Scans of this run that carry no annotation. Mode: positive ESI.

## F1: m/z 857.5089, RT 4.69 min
(857.5090, 100)|(855.9669, 12)|(215.1267, 12)|(854.4954, 8)|(853.4734, 8)|(855.4614, 7)|(854.5925, 5)|(618.3429, 5)|(836.4733, 5)|(496.1375, 4)|(855.4005, 4)|(652.3491, 4)|(713.3842, 4)|(819.3677, 4)|(800.3967, 4)|(351.2309, 4)|(367.2367, 4)|(842.4849, 4)

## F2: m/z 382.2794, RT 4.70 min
(171.1371, 100)|(172.1405, 34)|(365.2457, 13)|(365.2765, 13)|(149.1350, 12)|(380.1134, 11)|(127.1105, 9)|(169.1282, 9)|(182.0945, 9)|(352.2019, 8)|(151.0669, 8)|(160.0805, 8)|(185.0806, 8)|(374.2237, 8)|(176.0937, 7)|(266.1568, 7)|(355.0772, 7)|(363.2528, 7)

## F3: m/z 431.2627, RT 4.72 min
(431.2601, 100)|(429.2782, 5)|(173.1288, 2)|(413.2632, 2)|(225.1600, 2)|(167.0658, 2)|(133.0643, 1)|(243.1982, 1)|(309.1584, 1)|(95.0843, 1)|(119.0840, 1)|(161.1005, 1)|(159.1071, 1)|(239.2002, 1)|(292.1724, 1)|(192.1371, 1)|(307.1926, 1)|(427.1150, 1)

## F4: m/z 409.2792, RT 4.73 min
(171.1376, 100)|(172.1407, 14)|(409.2743, 11)|(407.2371, 11)|(137.1054, 5)|(149.0983, 5)|(367.1802, 5)|(393.2719, 4)|(127.1115, 4)|(209.1136, 4)|(294.6906, 4)|(164.0988, 4)|(256.1323, 4)|(169.1263, 4)|(339.1859, 4)|(269.1279, 3)|(81.0749, 3)|(359.1383, 3)

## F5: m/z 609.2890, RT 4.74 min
(609.2841, 100)|(607.3372, 43)|(606.3961, 26)|(606.8377, 25)|(558.3154, 18)|(199.1310, 18)|(602.3411, 17)|(453.1911, 17)|(606.3513, 16)|(277.0934, 15)|(423.1948, 15)|(606.2894, 15)|(89.0565, 15)|(215.1246, 15)|(169.1305, 14)|(189.1124, 14)|(133.0877, 14)|(135.0781, 14)

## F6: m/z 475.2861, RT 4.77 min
(475.2870, 100)|(473.3041, 7)|(473.2784, 7)|(472.2973, 4)|(331.1887, 3)|(119.0843, 2)|(472.2574, 2)|(458.3501, 2)|(470.2542, 2)|(448.2674, 2)|(221.1583, 2)|(473.7514, 2)|(89.0580, 2)|(150.0963, 2)|(259.1508, 2)|(161.0534, 2)|(172.1369, 2)|(457.2182, 2)

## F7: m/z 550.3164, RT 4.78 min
(171.1369, 100)|(547.3564, 93)|(550.3164, 92)|(547.3031, 68)|(548.3650, 61)|(548.3251, 57)|(547.8107, 42)|(215.1262, 35)|(109.1032, 22)|(177.1123, 20)|(275.1949, 20)|(539.3235, 19)|(221.1419, 18)|(89.0589, 18)|(133.0842, 17)|(171.0998, 17)|(133.0619, 16)|(199.1372, 16)

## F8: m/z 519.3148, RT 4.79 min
(519.3175, 100)|(517.3094, 15)|(517.2759, 14)|(189.1320, 3)|(359.2514, 3)|(363.2200, 3)|(139.0751, 3)|(171.1388, 3)|(187.1559, 3)|(333.2121, 3)|(403.2460, 3)|(199.1290, 2)|(92.0503, 2)|(217.1693, 2)|(99.9745, 2)|(251.1639, 2)|(215.1288, 2)|(104.0526, 2)

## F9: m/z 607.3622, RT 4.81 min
(607.3649, 100)|(605.3334, 61)|(605.8352, 34)|(604.3261, 10)|(605.4054, 9)|(133.0858, 7)|(199.1354, 7)|(171.1369, 6)|(215.1303, 6)|(604.8373, 5)|(125.0948, 4)|(145.1022, 4)|(97.0665, 4)|(155.1082, 3)|(586.3143, 3)|(171.1022, 3)|(201.1208, 3)|(227.1248, 3)

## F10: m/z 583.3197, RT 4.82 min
(583.3126, 100)|(171.1375, 36)|(395.1999, 20)|(580.3447, 20)|(581.3242, 15)|(215.1271, 13)|(580.3042, 11)|(199.1292, 10)|(580.8349, 10)|(109.0979, 9)|(189.1089, 7)|(165.1243, 7)|(225.1119, 7)|(181.1019, 6)|(189.0443, 6)|(563.3328, 6)|(271.1417, 5)|(372.1587, 5)

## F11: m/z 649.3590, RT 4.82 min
(649.3608, 100)|(647.3682, 30)|(646.3677, 30)|(199.1310, 22)|(171.1410, 20)|(646.8467, 20)|(133.0841, 19)|(215.1285, 18)|(335.2227, 16)|(83.0484, 12)|(335.1779, 12)|(177.1150, 12)|(585.3346, 11)|(149.0972, 10)|(125.0979, 10)|(333.1964, 10)|(629.3943, 10)|(227.1283, 9)

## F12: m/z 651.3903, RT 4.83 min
(651.3946, 100)|(649.3566, 61)|(649.8606, 48)|(648.3604, 18)|(215.1302, 12)|(199.1295, 11)|(648.8561, 9)|(333.2063, 8)|(197.1177, 8)|(87.0430, 7)|(233.0726, 7)|(133.1012, 7)|(239.1663, 7)|(172.1415, 6)|(309.1353, 6)|(99.0426, 6)|(407.2068, 6)|(507.2768, 6)

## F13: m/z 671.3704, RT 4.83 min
(671.3723, 100)|(199.1319, 52)|(215.1259, 32)|(669.3582, 31)|(668.8649, 31)|(668.3751, 29)|(668.3295, 22)|(336.2279, 17)|(651.3782, 14)|(667.3444, 11)|(277.1765, 10)|(317.2172, 10)|(153.0853, 10)|(184.0799, 10)|(349.1810, 10)|(171.0997, 10)|(407.2859, 10)|(497.2984, 9)

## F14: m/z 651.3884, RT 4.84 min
(651.3893, 100)|(649.3607, 53)|(649.8608, 26)|(648.3593, 18)|(648.8623, 16)|(215.1240, 13)|(199.1340, 8)|(647.8842, 8)|(121.0990, 7)|(648.4556, 6)|(335.1817, 5)|(642.3146, 5)|(648.9220, 5)|(255.1257, 5)|(493.2357, 5)|(171.1026, 5)|(271.1191, 5)|(187.1338, 5)

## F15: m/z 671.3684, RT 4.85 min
(671.3746, 100)|(669.4348, 49)|(199.1302, 44)|(669.3541, 42)|(668.3751, 40)|(668.8690, 36)|(171.1393, 26)|(259.1543, 23)|(167.0752, 19)|(563.3371, 17)|(177.1107, 16)|(215.1259, 16)|(335.2166, 15)|(172.1416, 14)|(613.3488, 14)|(243.1639, 14)|(301.1516, 14)|(635.3431, 14)

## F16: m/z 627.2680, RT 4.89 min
(624.0326, 100)|(627.2690, 95)|(625.3450, 29)|(439.1657, 23)|(227.0579, 21)|(227.1263, 17)|(177.1110, 15)|(624.3465, 13)|(133.0865, 12)|(625.0385, 12)|(171.0998, 11)|(471.1881, 11)|(457.1775, 11)|(624.3735, 10)|(453.1778, 9)|(209.1179, 9)|(277.2146, 9)|(611.2914, 8)

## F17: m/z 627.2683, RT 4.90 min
(624.0280, 100)|(627.2753, 69)|(625.3555, 51)|(624.3433, 45)|(624.8627, 27)|(227.0574, 26)|(453.1794, 24)|(133.0827, 22)|(171.1026, 21)|(625.2679, 19)|(625.0232, 19)|(199.1301, 15)|(216.1295, 15)|(215.1261, 14)|(245.0799, 14)|(437.2491, 13)|(439.1626, 13)|(227.1265, 13)

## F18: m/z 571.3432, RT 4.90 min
(569.3308, 100)|(571.3393, 49)|(199.1312, 12)|(227.1306, 11)|(89.0591, 11)|(569.8334, 11)|(245.1382, 10)|(568.3194, 10)|(177.1137, 8)|(246.1371, 8)|(133.0873, 8)|(555.3209, 8)|(171.1006, 7)|(359.2353, 7)|(375.2359, 7)|(537.3624, 7)|(275.2045, 6)|(297.1556, 6)

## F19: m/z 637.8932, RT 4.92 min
(635.4304, 100)|(635.3791, 51)|(634.3662, 40)|(215.1287, 32)|(635.3186, 29)|(199.1307, 23)|(635.8804, 22)|(636.3628, 20)|(367.2117, 18)|(357.2136, 17)|(133.0865, 17)|(246.0641, 17)|(201.1050, 16)|(89.0584, 14)|(225.0421, 14)|(407.2259, 14)|(221.0727, 13)|(355.2009, 13)

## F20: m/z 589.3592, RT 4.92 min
(587.3373, 100)|(401.2189, 84)|(227.1251, 49)|(415.2329, 49)|(553.2990, 42)|(125.0977, 31)|(587.3868, 29)|(215.1292, 27)|(586.3340, 26)|(402.2216, 22)|(571.3065, 22)|(171.1053, 21)|(89.0583, 21)|(177.1144, 20)|(311.1577, 19)|(575.2747, 18)|(403.2214, 16)|(397.2255, 16)

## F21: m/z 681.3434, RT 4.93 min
(681.3438, 100)|(679.4506, 33)|(679.3411, 18)|(215.1278, 18)|(678.3799, 12)|(677.8853, 12)|(303.1852, 12)|(679.2933, 11)|(133.0821, 9)|(678.2944, 9)|(259.1555, 8)|(125.0944, 8)|(646.3757, 7)|(607.3322, 7)|(187.1270, 7)|(171.1026, 7)|(211.0995, 6)|(195.1041, 6)

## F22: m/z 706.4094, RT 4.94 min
(706.4089, 100)|(703.4208, 34)|(704.4001, 23)|(215.1267, 20)|(704.3554, 14)|(703.9084, 14)|(704.9065, 12)|(133.0827, 10)|(677.9163, 9)|(151.1131, 8)|(335.2270, 8)|(627.8712, 7)|(229.1435, 7)|(397.2237, 7)|(391.2202, 7)|(652.3372, 7)|(697.4072, 6)|(87.0425, 6)

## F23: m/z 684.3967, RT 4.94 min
(681.3484, 100)|(684.3903, 73)|(682.3975, 35)|(682.3552, 34)|(215.1266, 33)|(681.4642, 19)|(622.8383, 17)|(585.8471, 17)|(655.9031, 15)|(199.1304, 13)|(585.3406, 12)|(239.1579, 11)|(673.4087, 10)|(269.1468, 9)|(89.0570, 9)|(663.4075, 9)|(189.1111, 8)|(199.0610, 8)

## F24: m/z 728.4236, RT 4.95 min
(728.4243, 100)|(725.9103, 20)|(215.1302, 18)|(726.4169, 18)|(133.0806, 16)|(725.4279, 14)|(89.0594, 12)|(275.1996, 11)|(726.9011, 11)|(191.1112, 10)|(291.1942, 9)|(441.2439, 9)|(658.3804, 9)|(725.3591, 9)|(147.0768, 8)|(437.2314, 8)|(461.2785, 8)|(693.4774, 8)

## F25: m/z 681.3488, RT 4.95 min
(681.3474, 100)|(679.4609, 75)|(679.4011, 51)|(679.3397, 51)|(199.1301, 35)|(678.3966, 35)|(215.1252, 33)|(323.2633, 25)|(435.2507, 25)|(493.2374, 23)|(678.9016, 22)|(151.1132, 20)|(89.0614, 20)|(677.8654, 19)|(259.1545, 19)|(321.2445, 18)|(677.4037, 17)|(678.3187, 17)

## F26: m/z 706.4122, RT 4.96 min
(706.4058, 100)|(215.1263, 37)|(704.4321, 30)|(703.9258, 24)|(704.3943, 24)|(704.8925, 22)|(703.4153, 22)|(133.0843, 21)|(199.1307, 18)|(703.8803, 18)|(694.9118, 15)|(239.1631, 14)|(321.2362, 13)|(607.8547, 13)|(97.0989, 12)|(153.1262, 12)|(229.1482, 11)|(677.4296, 11)

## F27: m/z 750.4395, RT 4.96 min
(750.4410, 100)|(748.4265, 25)|(215.1308, 23)|(747.4501, 23)|(199.1326, 18)|(747.3949, 18)|(747.9486, 15)|(201.1124, 12)|(743.4041, 11)|(213.1094, 10)|(284.1364, 9)|(747.5236, 9)|(133.0889, 9)|(593.3205, 8)|(541.2794, 8)|(169.1319, 7)|(241.1971, 7)|(593.2794, 7)

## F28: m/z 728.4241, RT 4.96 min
(728.4217, 100)|(725.9029, 27)|(725.4178, 21)|(726.4697, 20)|(215.1279, 19)|(726.3942, 15)|(199.1339, 14)|(321.2485, 12)|(171.1007, 10)|(716.8518, 10)|(517.2693, 10)|(707.4339, 10)|(317.1626, 9)|(725.4855, 9)|(726.8825, 9)|(121.0997, 9)|(139.0920, 9)|(415.2415, 9)

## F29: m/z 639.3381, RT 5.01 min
(639.3369, 100)|(637.3192, 35)|(636.3289, 23)|(637.4126, 21)|(637.3835, 19)|(89.0579, 16)|(636.4393, 16)|(269.1356, 15)|(437.2037, 15)|(636.8698, 13)|(273.1404, 13)|(275.2099, 13)|(178.1160, 12)|(233.0694, 12)|(622.3302, 11)|(635.8588, 11)|(625.3446, 10)|(451.2402, 10)

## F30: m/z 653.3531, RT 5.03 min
(653.3544, 100)|(651.3384, 74)|(650.3874, 31)|(650.3368, 21)|(199.1320, 21)|(343.1577, 20)|(201.1117, 20)|(650.4368, 19)|(89.0571, 17)|(227.1246, 17)|(293.1850, 17)|(215.1292, 16)|(217.1315, 15)|(651.2668, 14)|(649.8779, 14)|(461.2767, 13)|(493.2548, 13)|(651.8444, 12)
